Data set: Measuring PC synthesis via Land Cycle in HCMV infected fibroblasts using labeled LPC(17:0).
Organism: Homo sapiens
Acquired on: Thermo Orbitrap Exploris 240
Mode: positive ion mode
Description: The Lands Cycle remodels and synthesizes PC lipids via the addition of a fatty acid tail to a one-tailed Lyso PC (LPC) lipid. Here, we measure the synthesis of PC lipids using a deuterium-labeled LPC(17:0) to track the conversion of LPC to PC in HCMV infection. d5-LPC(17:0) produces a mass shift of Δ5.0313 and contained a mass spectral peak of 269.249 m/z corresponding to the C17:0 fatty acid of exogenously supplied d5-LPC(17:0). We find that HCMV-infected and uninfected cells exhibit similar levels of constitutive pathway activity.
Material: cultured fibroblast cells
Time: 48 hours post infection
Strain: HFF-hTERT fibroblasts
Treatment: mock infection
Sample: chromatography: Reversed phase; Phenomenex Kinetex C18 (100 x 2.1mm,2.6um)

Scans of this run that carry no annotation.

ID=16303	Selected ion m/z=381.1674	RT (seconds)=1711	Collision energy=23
#Peak m/z|I [%]
58.372|6
64.715|6
71.035|7
75.866|6
381.167|100

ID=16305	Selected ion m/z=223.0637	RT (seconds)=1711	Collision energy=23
#Peak m/z|I [%]
67.056|18
92.006|17
96.901|17
164.191|16
164.812|17
191.114|19
199.889|17
223.063|100

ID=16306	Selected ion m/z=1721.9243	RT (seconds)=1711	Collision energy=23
#Peak m/z|I [%]
306.367|89
441.807|87
988.908|100
1198.494|90

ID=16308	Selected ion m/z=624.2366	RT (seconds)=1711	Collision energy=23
#Peak m/z|I [%]
124.050|66
138.019|65
239.095|79
288.048|72
295.104|69
318.305|68
369.122|100

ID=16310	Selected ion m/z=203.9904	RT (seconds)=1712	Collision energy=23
#Peak m/z|I [%]
59.912|10
88.961|11
88.978|12
203.990|100

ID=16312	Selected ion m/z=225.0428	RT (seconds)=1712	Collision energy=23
#Peak m/z|I [%]
65.974|28
189.026|26
225.043|100

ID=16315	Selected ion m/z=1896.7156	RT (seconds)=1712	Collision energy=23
#Peak m/z|I [%]
153.739|66
162.128|80
207.412|73
208.780|72
245.004|73
728.334|77
755.461|96
1052.870|100
1594.788|81

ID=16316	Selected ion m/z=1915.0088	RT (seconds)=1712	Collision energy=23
#Peak m/z|I [%]
170.773|78
230.521|77
233.718|75
269.670|85
338.495|92
1023.901|100

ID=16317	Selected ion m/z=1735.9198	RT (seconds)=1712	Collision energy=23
#Peak m/z|I [%]
207.551|79
257.298|82
272.783|78
279.377|100
328.409|75
406.072|73
429.697|74
545.801|84
811.356|75
1196.760|79

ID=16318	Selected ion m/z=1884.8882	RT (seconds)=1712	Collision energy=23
#Peak m/z|I [%]
193.070|80
217.256|98
273.721|89
283.079|87
538.703|88
553.301|92
609.713|97
632.535|86
903.267|85
969.809|86
1206.081|100

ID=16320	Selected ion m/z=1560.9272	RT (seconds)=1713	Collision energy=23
#Peak m/z|I [%]
188.286|90
193.314|82
200.064|89
206.817|87
280.741|85
345.058|78
531.248|100
714.016|92
790.550|96

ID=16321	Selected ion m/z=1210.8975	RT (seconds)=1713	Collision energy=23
#Peak m/z|I [%]
134.019|70
202.089|100
368.296|70
384.313|86
387.034|68
474.883|67
511.598|71
1026.344|67

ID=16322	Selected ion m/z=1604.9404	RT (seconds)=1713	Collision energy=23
#Peak m/z|I [%]
165.791|58
166.623|52
179.706|57
202.089|100
204.030|56
244.413|58
535.041|71
672.593|57
920.395|54
960.435|72
1115.104|65

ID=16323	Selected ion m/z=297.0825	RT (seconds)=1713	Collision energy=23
#Peak m/z|I [%]
66.100|96
149.094|74
151.951|100
204.212|92

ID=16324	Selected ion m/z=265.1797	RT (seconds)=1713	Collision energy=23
#Peak m/z|I [%]
59.991|25
64.234|29
75.598|26
98.949|28
124.638|29
265.179|100

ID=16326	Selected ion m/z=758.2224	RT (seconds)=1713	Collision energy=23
#Peak m/z|I [%]
91.058|4
107.967|6
146.002|4
149.045|10
153.829|4
154.090|5
167.056|8
221.084|14
225.043|10
239.095|20
281.051|25
299.062|100
314.372|4
316.319|5
332.663|5
341.019|6
355.070|45
359.029|27
369.121|4
415.036|34
416.040|5
429.088|66
503.108|59
556.836|5
689.665|5
758.225|7

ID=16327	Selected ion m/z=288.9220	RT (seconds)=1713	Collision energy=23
#Peak m/z|I [%]
72.063|32
88.045|37
90.977|92
112.073|30
136.142|26
214.046|30
219.849|28
220.935|100

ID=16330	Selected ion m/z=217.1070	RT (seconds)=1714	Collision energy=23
#Peak m/z|I [%]
59.942|19
77.946|20
155.070|43
157.146|17
217.107|100

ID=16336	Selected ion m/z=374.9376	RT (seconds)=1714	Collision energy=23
#Peak m/z|I [%]
64.027|96
141.829|93
207.815|100
271.066|88
272.276|93

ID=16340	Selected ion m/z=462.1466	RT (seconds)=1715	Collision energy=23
#Peak m/z|I [%]
60.028|91
64.925|100
143.104|86
210.943|90
247.098|94
407.495|88

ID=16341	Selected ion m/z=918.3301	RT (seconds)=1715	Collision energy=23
#Peak m/z|I [%]
197.021|87
215.000|82
255.247|90
271.131|93
678.772|96
797.181|100

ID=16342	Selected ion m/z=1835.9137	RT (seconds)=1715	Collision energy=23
#Peak m/z|I [%]
157.473|100
173.953|81
201.998|87
212.354|92
315.899|94
933.024|98
1276.768|95
1369.707|94

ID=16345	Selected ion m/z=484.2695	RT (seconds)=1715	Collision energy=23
#Peak m/z|I [%]
53.713|75
73.300|71
75.121|70
130.598|68
151.491|80
182.084|67
289.672|67
297.779|68
484.273|100

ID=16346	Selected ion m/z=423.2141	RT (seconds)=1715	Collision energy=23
#Peak m/z|I [%]
58.996|12
62.042|12
62.095|12
91.997|12
127.854|12
423.213|100

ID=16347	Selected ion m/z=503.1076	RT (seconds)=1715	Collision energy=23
#Peak m/z|I [%]
62.900|29
202.065|43
253.815|26
255.909|22
281.052|45
299.062|100
415.037|55

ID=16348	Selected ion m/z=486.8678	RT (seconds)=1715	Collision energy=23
#Peak m/z|I [%]
54.759|91
57.330|95
59.183|96
63.463|100
65.173|96
65.822|85
71.073|86
95.712|81
100.774|93
186.101|97
303.149|98

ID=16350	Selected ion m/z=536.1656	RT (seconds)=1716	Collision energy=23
#Peak m/z|I [%]
124.869|35
281.051|54
299.062|100
362.807|44
386.305|36
503.108|44

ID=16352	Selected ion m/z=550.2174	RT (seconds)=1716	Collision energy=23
#Peak m/z|I [%]
99.881|89
136.871|90
316.959|94
365.886|86
381.719|100

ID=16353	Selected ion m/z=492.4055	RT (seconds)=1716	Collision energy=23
#Peak m/z|I [%]
56.199|81
81.057|88
113.491|75
123.224|91
142.716|91
199.361|87
199.989|100
485.827|100

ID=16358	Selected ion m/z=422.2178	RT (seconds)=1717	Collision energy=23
#Peak m/z|I [%]
102.970|93
133.998|91
218.008|96
373.684|100

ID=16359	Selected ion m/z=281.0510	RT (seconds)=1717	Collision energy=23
#Peak m/z|I [%]
53.704|35
72.574|33
88.136|34
103.467|33
115.657|37
118.616|34
127.660|38
139.549|38
151.253|32
164.306|34
205.207|32
247.280|33
281.051|100

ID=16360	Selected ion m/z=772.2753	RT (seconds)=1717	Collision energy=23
#Peak m/z|I [%]
80.948|82
107.967|100
208.063|74
221.085|90
328.880|81
477.979|77
525.290|87
593.713|94
661.211|78
706.081|72

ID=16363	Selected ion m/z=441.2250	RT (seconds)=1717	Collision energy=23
#Peak m/z|I [%]
62.011|4
198.156|4
206.890|4
361.369|4
441.224|100

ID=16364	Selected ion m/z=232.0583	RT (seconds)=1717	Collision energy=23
#Peak m/z|I [%]
75.992|21
130.071|22
202.066|56
232.059|100

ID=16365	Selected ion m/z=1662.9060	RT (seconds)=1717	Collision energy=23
#Peak m/z|I [%]
174.608|97
187.737|97
196.453|91
325.882|97
680.935|98
720.889|100
1191.191|86

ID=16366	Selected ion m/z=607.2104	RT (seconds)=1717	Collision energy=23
#Peak m/z|I [%]
107.985|88
149.817|80
423.297|100
567.981|86

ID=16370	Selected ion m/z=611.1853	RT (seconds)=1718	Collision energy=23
#Peak m/z|I [%]
222.084|7
239.096|15
280.891|5
299.061|8
300.062|11
355.070|57
356.071|100
416.038|7
561.534|6
611.182|11

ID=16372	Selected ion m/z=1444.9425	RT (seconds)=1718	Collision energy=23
#Peak m/z|I [%]
197.962|100
202.819|88
232.804|96
486.828|95
546.090|100

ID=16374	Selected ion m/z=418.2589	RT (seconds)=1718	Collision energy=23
#Peak m/z|I [%]
87.877|94
88.978|91
112.928|79
142.082|92
154.176|80
176.813|84
183.021|86
280.005|88
333.254|87
390.890|100
411.967|88

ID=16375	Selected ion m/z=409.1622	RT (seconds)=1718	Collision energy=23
#Peak m/z|I [%]
60.044|34
221.070|37
254.754|43
259.893|43
285.137|32
336.268|39
355.126|38
369.390|34
409.163|100

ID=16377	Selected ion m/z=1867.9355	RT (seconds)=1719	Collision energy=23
#Peak m/z|I [%]
173.934|87
200.105|83
515.344|79
587.881|85
991.764|97
1256.131|100
1832.139|84

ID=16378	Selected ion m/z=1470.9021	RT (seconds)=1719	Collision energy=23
#Peak m/z|I [%]
379.388|72
423.941|88
442.434|79
510.088|85
570.010|100
1450.051|83

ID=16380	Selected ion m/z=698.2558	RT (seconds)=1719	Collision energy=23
#Peak m/z|I [%]
73.875|42
73.927|44
79.930|43
122.852|40
175.878|50
239.094|71
295.103|100
299.061|62
334.389|46
369.121|70
453.491|46

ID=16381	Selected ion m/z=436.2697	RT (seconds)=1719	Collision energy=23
#Peak m/z|I [%]
72.006|99
229.750|78
263.784|85
275.706|95
343.267|100
412.851|83

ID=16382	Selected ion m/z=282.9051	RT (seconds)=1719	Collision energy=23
#Peak m/z|I [%]
130.029|94
164.826|95
262.973|100

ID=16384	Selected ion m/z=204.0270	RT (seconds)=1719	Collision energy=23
#Peak m/z|I [%]
51.038|11
57.059|13
87.922|12
164.108|12
204.027|100

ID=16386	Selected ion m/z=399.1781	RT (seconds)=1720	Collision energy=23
#Peak m/z|I [%]
63.925|2
67.084|2
145.918|2
147.019|2
202.066|4
235.816|2
268.907|2
286.296|3
298.311|3
360.337|2
388.826|3
399.178|100

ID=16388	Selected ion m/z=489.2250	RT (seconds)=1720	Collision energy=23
#Peak m/z|I [%]
109.143|10
161.055|15
302.702|10
396.872|14
418.997|14
489.225|100

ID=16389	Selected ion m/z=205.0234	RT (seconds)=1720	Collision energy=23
#Peak m/z|I [%]
88.978|17
194.193|9
205.024|100

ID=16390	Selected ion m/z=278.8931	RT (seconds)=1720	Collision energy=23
#Peak m/z|I [%]
55.964|69
56.960|65
99.014|60
144.027|54
202.066|100

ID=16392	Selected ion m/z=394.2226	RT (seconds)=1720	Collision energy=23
#Peak m/z|I [%]
62.927|88
280.705|98
336.925|100
